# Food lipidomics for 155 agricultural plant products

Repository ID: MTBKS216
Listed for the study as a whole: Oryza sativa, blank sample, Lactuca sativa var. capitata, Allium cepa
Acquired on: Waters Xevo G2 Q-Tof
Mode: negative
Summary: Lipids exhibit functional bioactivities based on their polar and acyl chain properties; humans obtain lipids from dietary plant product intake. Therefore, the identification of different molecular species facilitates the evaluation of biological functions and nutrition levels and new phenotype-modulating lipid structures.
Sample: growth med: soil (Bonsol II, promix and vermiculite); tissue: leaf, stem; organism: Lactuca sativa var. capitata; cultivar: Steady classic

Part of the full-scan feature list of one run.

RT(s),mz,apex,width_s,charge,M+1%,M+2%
409,138.019,1.6e2,2,-,-,-
409,542.540,4.8e2,2,-,-,-
409,139.007,1.7e2,4,-,-,-
410,697.482,5.2e2,9,-,-,-
410,106.041,2.0e2,2,-,-,-
410,219.841,1.7e2,3,-,-,-
410,938.533,2.9e2,9,-,-,-
410,197.808,2.9e2,3,-,-,-
410,534.500,6.9e2,3,-,-,-
410,124.049,3.0e2,4,-,-,-
410,793.438,4.2e2,2,-,-,-
410,789.420,2.8e2,1,-,-,-
410,142.884,2.7e2,4,-,-,-
411,1444.919,5.2e2,2,-,-,-
411,144.881,4.2e2,3,-,-,-
411,870.625,3.2e2,2,-,-,-
411,195.812,4.1e2,1,-,-,-
412,1062.810,2.9e2,5,-,-,-
412,739.459,2.1e2,2,-,-,-
412,124.051,3.4e2,2,-,-,-
412,673.498,1.7e2,2,-,-,-
412,123.057,1.9e2,2,-,-,-
412,106.039,2.2e2,2,-,-,-
412,1053.761,1.6e2,2,-,-,-
413,870.635,4.1e2,1,-,-,-
413,1059.816,3.6e2,4,1,46,-
413,925.620,2.1e2,4,-,-,-
413,842.614,1.9e2,1,-,-,-
413,769.428,1.6e2,1,-,-,-
413,1447.952,4.5e2,6,-,-,-
413,937.535,4.4e2,6,-,-,-
413,1059.832,1.9e2,3,-,-,-
414,127.047,3.4e2,2,-,-,-
414,845.726,3.0e2,2,-,-,-
414,756.445,1.9e2,2,-,-,-
414,322.706,1.8e2,1,-,-,-
414,670.448,3.3e2,2,-,-,-
414,201.953,2.4e2,2,-,-,-
414,534.499,2.0e2,2,-,-,-
414,142.881,2.4e2,3,-,-,-
414,139.007,2.1e2,2,-,-,-
415,1444.948,5.3e2,1,-,-,-
415,187.947,2.5e2,1,-,-,-
415,563.540,2.5e2,2,-,-,-
415,865.622,2.4e2,1,-,-,-
415,870.625,2.4e2,4,-,-,-
415,951.503,4.6e2,1,-,-,-
415,673.476,3.0e2,3,-,-,-
415,846.722,1.8e2,2,-,-,-
415,197.809,4.6e2,4,-,-,-
415,1448.978,2.0e2,1,-,-,-
415,917.701,1.7e2,1,-,-,-
416,694.452,4.9e2,7,-,-,-
416,1443.934,4.4e2,3,-,-,-
416,110.036,1.7e2,1,-,-,-
416,766.693,1.6e2,3,-,-,-
416,842.603,5.1e2,1,-,-,-
416,691.435,2.3e2,6,-,-,-
416,106.039,2.7e2,3,-,-,-
416,1468.966,2.0e2,2,-,-,-
416,758.474,2.6e2,3,-,-,-
416,939.546,2.3e2,2,-,-,-
416,815.413,2.1e2,4,-,-,-
417,195.815,3.1e2,3,-,-,-
417,139.050,2.0e2,2,-,-,-
417,127.051,2.0e2,2,-,-,-
417,694.464,5.7e2,3,-,-,-
417,791.413,2.9e2,1,-,-,-
417,1088.812,2.2e2,1,-,-,-
417,734.462,1.7e2,2,-,-,-
418,802.563,2.5e2,2,-,-,-
418,123.054,2.3e2,2,-,-,-
418,134.038,1.9e2,1,-,-,-
418,722.978,1.9e2,2,-,-,-
418,916.689,1.6e2,1,-,-,-
418,697.478,4.5e2,1,-,-,-
418,1448.984,1.7e2,2,-,-,-
418,793.425,2.6e2,2,-,-,-
418,187.941,1.9e2,2,-,-,-
419,699.490,1.7e2,2,-,-,-
419,1444.911,3.3e2,1,-,-,-
419,195.810,3.4e2,3,-,-,-
419,870.635,3.0e2,4,-,-,-
420,681.606,4.8e2,4,-,-,-
420,142.880,3.2e2,3,-,-,-
420,123.058,2.3e2,2,-,-,-
420,800.541,1.8e2,1,-,-,-
420,107.026,1.5e2,2,-,-,-
420,670.458,2.5e2,2,-,-,-
420,951.507,1.6e2,3,-,-,-
420,694.466,6.4e2,3,-,-,-
420,142.886,2.2e2,2,-,-,-
420,691.450,2.5e2,2,-,-,-
421,1446.964,6.8e2,4,1,90,-
421,672.471,6.3e2,1,1,68,-
421,756.453,3.5e2,1,-,-,-
421,769.437,2.4e2,1,-,-,-
421,199.803,1.8e2,3,-,-,-
421,221.844,1.5e2,3,-,-,-
421,939.528,1.5e2,2,-,-,-
421,791.428,2.6e2,3,-,-,-
421,561.517,1.9e2,3,-,-,-
421,547.510,1.5e2,2,-,-,-
421,734.459,3.1e2,3,-,-,-
422,691.430,2.9e2,3,-,-,-
422,187.938,1.8e2,1,-,-,-
422,1443.957,3.5e2,4,-,-,-
422,144.882,3.3e2,4,-,-,-
422,671.580,2.4e2,1,-,-,-
422,952.520,1.5e2,4,-,-,-
422,1443.922,3.0e2,6,-,-,-
422,783.584,3.5e2,3,-,-,-
422,698.487,1.7e2,3,-,-,-
423,573.523,6.2e2,4,-,-,-
424,322.720,2.2e2,4,-,-,-
424,137.008,1.7e2,3,-,-,-
424,1423.967,1.6e2,2,-,-,-
424,793.424,2.5e2,3,-,-,-
424,739.450,1.6e2,3,-,-,-
424,1444.931,3.7e2,2,-,-,-
424,1449.977,4.9e2,1,-,-,-
424,951.522,2.2e2,2,1,58,-
425,681.606,5.4e2,6,1,62,-
425,562.530,4.2e2,3,-,-,-
425,123.057,3.0e2,2,-,-,-
425,673.491,2.7e2,2,-,-,-
425,697.491,4.0e2,3,-,-,-
425,573.531,6.0e2,5,-,-,-
425,916.739,3.9e2,4,-,-,-
425,1038.785,2.9e2,3,-,-,-
425,197.806,6.3e2,3,-,-,-
425,672.596,3.3e2,2,-,-,-
426,656.601,2.0e2,2,-,-,-
426,830.650,3.8e2,4,-,-,-
426,1443.937,3.2e2,4,-,-,-
427,915.736,3.8e2,3,-,-,-
427,932.723,1.6e2,2,-,-,-
427,195.813,4.6e2,4,-,-,-
427,681.561,2.4e2,2,-,-,-
427,758.468,2.4e2,2,-,-,-
427,120.056,2.3e2,2,-,-,-
427,187.947,2.2e2,2,-,-,-
427,655.588,5.5e2,4,-,-,-
427,563.538,2.6e2,4,-,-,-
427,769.430,2.1e2,3,-,-,-
427,134.034,2.0e2,3,-,-,-
427,110.032,1.7e2,2,-,-,-
428,791.410,3.9e2,3,-,-,-
428,680.555,3.9e2,4,-,-,-
428,1447.965,6.8e2,10,-,-,-
428,829.651,4.7e2,1,-,-,-
428,697.473,4.6e2,1,-,-,-
428,174.955,4.0e2,1,-,-,-
428,322.713,1.7e2,2,-,-,-
428,915.729,4.3e2,1,-,-,-
428,1421.966,4.3e2,1,-,-,-
428,197.811,4.0e2,1,-,-,-
428,699.491,1.7e2,4,-,-,-
429,320.722,2.1e2,1,-,-,-
429,124.051,2.1e2,2,-,-,-
429,857.674,2.5e2,4,-,-,-
429,692.441,1.7e2,5,-,-,-
429,858.690,1.7e2,1,-,-,-
429,144.883,3.2e2,3,-,-,-
429,871.626,2.1e2,3,-,-,-
430,767.418,2.6e2,1,-,-,-
430,148.047,1.9e2,2,-,-,-
430,1422.921,2.1e2,2,-,-,-
430,755.425,1.6e2,2,-,-,-
430,696.468,5.4e2,5,-,-,-
430,952.517,3.7e2,2,-,-,-
430,939.526,2.9e2,2,-,-,-
430,795.623,1.8e2,1,-,-,-
431,1446.966,3.9e2,1,-,-,-
431,669.458,5.7e2,1,1,45,-
431,698.493,1.7e2,3,1,72,-
431,134.036,2.4e2,2,-,-,-
431,1448.988,4.8e2,1,-,-,-
431,756.441,3.0e2,1,-,-,-
431,322.718,2.9e2,2,-,-,-
431,1062.833,1.5e2,2,-,-,-
432,1445.938,5.7e2,5,-,-,-
432,793.422,2.9e2,3,-,-,-
432,199.806,2.2e2,3,-,-,-
432,231.935,2.2e2,2,-,-,-
432,734.469,1.5e2,2,-,-,-
432,320.718,3.4e2,4,-,-,-
432,142.886,2.7e2,2,-,-,-
432,127.053,2.2e2,2,-,-,-
432,150.068,1.6e2,2,-,-,-
432,1449.967,2.7e2,3,-,-,-
432,754.426,2.1e2,1,-,-,-
432,187.945,1.5e2,3,-,-,-
433,219.845,2.4e2,2,-,-,-
433,144.881,4.2e2,2,-,-,-
433,1422.956,3.0e2,2,-,-,-
433,124.051,1.7e2,5,-,-,-
433,938.553,2.5e2,1,-,-,-
433,842.593,2.4e2,1,-,-,-
434,322.714,1.9e2,2,-,-,-
434,691.436,4.2e2,2,-,-,-
434,770.436,2.0e2,2,-,-,-
434,696.473,7.0e2,7,1,54,-
434,780.449,1.8e2,2,-,-,-
434,1448.976,5.0e2,2,-,-,-
434,791.431,2.2e2,2,-,-,-
435,533.517,2.1e2,2,-,-,-
435,1443.947,1.8e2,2,-,-,-
435,739.449,2.4e2,2,-,-,-
435,813.655,2.4e2,3,-,-,-
435,699.490,2.2e2,3,-,-,-
435,673.484,2.0e2,2,-,-,-
436,216.909,1.6e2,2,-,-,-
436,1446.962,5.0e2,2,-,-,-
436,670.450,4.2e2,1,-,-,-
436,157.930,3.4e2,2,-,-,-
436,941.765,2.8e2,2,-,-,-
436,127.050,1.9e2,3,-,-,-
436,137.009,1.9e2,4,-,-,-
436,121.039,1.9e2,1,-,-,-
436,107.025,2.1e2,2,-,-,-
437,1449.975,3.7e2,2,-,-,-
437,1443.930,1.8e2,3,-,-,-
437,791.432,2.5e2,1,-,-,-
437,951.508,2.4e2,4,-,-,-
437,195.811,4.3e2,6,-,-,-
437,106.044,1.7e2,4,-,-,-
438,197.811,4.7e2,5,-,-,-
438,691.445,3.7e2,2,-,-,-
438,322.716,2.6e2,2,-,-,-
438,142.883,2.2e2,2,-,-,-
438,670.460,3.2e2,1,-,-,-
439,756.454,3.0e2,1,-,-,-
439,144.879,3.2e2,3,-,-,-
439,1066.846,3.9e2,2,-,-,-
440,507.521,5.8e2,1,-,-,-
440,1447.984,5.8e2,4,-,-,-
440,195.812,2.5e2,2,-,-,-
440,1446.949,3.1e2,2,-,-,-
440,485.286,2.1e2,3,-,-,-
440,1065.835,1.6e2,2,-,-,-
440,148.051,1.6e2,3,-,-,-
440,320.721,2.0e2,2,-,-,-
441,142.881,4.1e2,1,-,-,-
441,954.528,2.0e2,1,-,-,-
441,508.517,6.2e2,1,-,-,-
441,1424.975,1.7e2,2,-,-,-
441,148.054,2.4e2,1,-,-,-
442,938.543,5.5e2,2,-,-,-
442,137.011,2.0e2,3,-,-,-
442,1423.932,1.8e2,2,-,-,-
442,174.953,1.7e2,1,-,-,-
442,673.476,2.3e2,4,-,-,-
442,187.942,1.8e2,1,-,-,-
442,670.457,3.8e2,3,-,-,-
442,939.509,2.9e2,2,-,-,-
442,182.837,1.8e2,1,-,-,-
443,954.524,2.6e2,1,-,-,-
443,1450.971,2.1e2,3,-,-,-
443,150.070,1.7e2,2,-,-,-
443,1065.850,1.6e2,3,-,-,-
443,692.434,1.6e2,3,-,-,-
443,770.445,1.6e2,3,-,-,-
443,508.525,2.8e2,2,-,-,-
443,1448.967,3.5e2,5,-,-,-
443,758.464,2.1e2,1,-,-,-
443,122.034,1.7e2,2,-,-,-
444,697.477,5.9e2,6,-,-,-
444,195.813,3.2e2,2,-,-,-
444,182.839,2.2e2,2,-,-,-
444,756.455,2.4e2,2,-,-,-
444,870.628,1.5e2,3,-,-,-
444,952.512,1.9e2,4,-,-,-
445,929.755,2.9e2,1,-,-,-
445,673.493,4.8e2,2,-,-,-
445,941.749,4.6e2,3,1,84,-
445,199.804,2.9e2,2,-,-,-
445,130.043,1.7e2,2,-,-,-
446,1447.960,4.5e2,7,-,-,-
446,1445.969,2.2e2,1,-,-,-
446,197.809,6.0e2,4,-,-,-
447,691.441,3.9e2,2,-,-,-
447,699.607,3.2e2,2,-,-,-
447,791.411,2.1e2,2,-,-,-
447,691.434,3.4e2,5,-,-,-
447,142.883,1.6e2,4,-,-,-
447,711.650,2.7e2,2,-,-,-
448,694.455,5.6e2,3,-,-,-
448,741.464,3.4e2,3,-,-,-
448,951.505,2.4e2,5,-,-,-
448,110.033,1.9e2,2,-,-,-
448,780.437,1.9e2,2,-,-,-
448,955.770,4.0e2,3,-,-,-
448,137.010,1.7e2,4,-,-,-
448,124.050,1.6e2,5,-,-,-
448,195.809,4.2e2,7,-,-,-
448,187.940,2.1e2,2,-,-,-
449,709.637,6.2e2,5,-,-,-
449,144.875,3.2e2,3,-,-,-
449,861.690,2.0e2,3,-,-,-
449,692.445,1.9e2,1,-,-,-
449,123.056,1.6e2,3,-,-,-
449,956.766,6.1e2,4,-,-,-
449,952.525,3.3e2,2,-,-,-
450,945.746,4.0e2,1,-,-,-
450,793.433,3.1e2,4,-,-,-
450,628.569,6.9e2,1,1,23,-
450,938.550,3.7e2,1,-,-,-
450,1443.905,2.7e2,1,-,-,-
450,991.813,2.3e2,1,-,-,-
450,756.440,3.8e2,2,-,-,-
450,697.483,3.6e2,3,-,-,-
450,137.010,2.5e2,2,-,-,-
451,955.757,6.8e2,2,-,-,-
451,846.712,2.0e2,3,-,-,-
451,697.470,5.6e2,2,-,-,-
451,142.879,2.9e2,4,-,-,-
451,945.766,4.2e2,3,-,-,-
451,934.738,4.0e2,1,-,-,-
451,694.446,4.0e2,1,-,-,-
451,935.725,3.4e2,4,-,-,-
451,670.451,2.8e2,2,-,-,-
451,322.718,2.3e2,2,-,-,-
451,1449.959,1.7e2,2,-,-,-
451,138.017,1.6e2,2,-,-,-
452,710.639,3.6e2,3,-,-,-
452,975.823,2.5e2,2,1,60,-
452,694.455,5.7e2,2,-,-,-
452,791.417,2.6e2,2,-,-,-
452,763.462,1.8e2,4,-,-,-
453,320.717,2.8e2,4,-,-,-
453,127.051,1.5e2,4,-,-,-
453,180.839,6.8e2,5,-,-,-
453,945.785,3.4e2,2,-,-,-
453,951.514,2.2e2,3,-,-,-
453,219.848,2.1e2,2,-,-,-
453,144.882,6.5e2,1,-,-,-
453,955.772,4.3e2,2,-,-,-
453,691.433,2.8e2,2,-,-,-
453,870.617,2.1e2,3,-,-,-
453,136.051,1.7e2,2,-,-,-
453,684.627,5.0e2,3,-,-,-
453,933.736,4.3e2,6,-,-,-
453,106.040,4.2e2,1,-,-,-
454,969.769,3.9e2,3,-,-,-
454,769.424,3.1e2,2,-,-,-
454,146.963,1.7e2,2,-,-,-
454,601.557,2.6e2,2,-,-,-
454,938.538,2.3e2,1,-,-,-
454,739.454,1.8e2,3,-,-,-
454,694.445,4.3e2,1,-,-,-
454,870.632,2.8e2,1,1,33,-
454,969.785,2.9e2,2,-,-,-
454,734.460,2.4e2,1,-,-,-
455,956.760,5.4e2,1,1,30,-
455,729.428,1.6e2,2,-,-,-
455,673.468,5.1e2,2,-,-,-
455,536.448,2.6e2,2,-,-,-
455,137.009,1.8e2,3,-,-,-
455,770.455,1.6e2,3,-,-,-
455,722.973,1.6e2,2,-,-,-
455,1089.852,6.7e2,3,1,66,-
455,723.982,1.7e2,2,-,-,-
456,324.716,1.6e2,1,-,-,-
456,955.755,6.8e2,5,-,-,-
456,176.846,5.8e2,2,-,-,-
456,938.521,4.2e2,2,-,-,-
456,756.430,3.3e2,1,-,-,-
456,769.425,3.2e2,2,-,-,-
456,699.499,1.8e2,3,-,-,-
456,1449.970,4.4e2,2,-,-,-
456,536.440,3.2e2,2,-,-,-
456,723.492,2.1e2,4,-,-,-
456,146.876,2.1e2,2,-,-,-
456,137.008,1.9e2,1,-,-,-
457,761.437,1.6e2,1,-,-,-
457,937.536,5.1e2,14,-,-,-
457,791.437,3.0e2,3,-,-,-
457,182.836,2.3e2,2,-,-,-
457,1451.971,1.7e2,1,-,-,-
457,697.484,6.3e2,2,-,-,-
457,673.482,3.8e2,2,-,-,-
457,1448.976,2.0e2,4,-,-,-
457,975.810,1.6e2,1,-,-,-
458,802.560,2.0e2,1,-,-,-
458,729.414,1.8e2,2,-,-,-
458,758.449,3.6e2,2,-,-,-
458,199.804,3.5e2,5,-,-,-
458,939.533,2.7e2,3,-,-,-
458,692.439,2.3e2,3,-,-,-
458,142.882,2.0e2,4,-,-,-
458,1445.935,3.5e2,3,-,-,-
458,826.555,2.3e2,2,-,-,-
458,793.428,2.4e2,3,-,-,-
458,813.401,2.0e2,1,-,-,-
459,123.056,2.5e2,4,-,-,-
459,794.421,2.3e2,1,-,-,-
459,1423.959,1.8e2,1,-,-,-
459,698.484,2.7e2,3,-,-,-
459,841.674,1.7e2,3,-,-,-
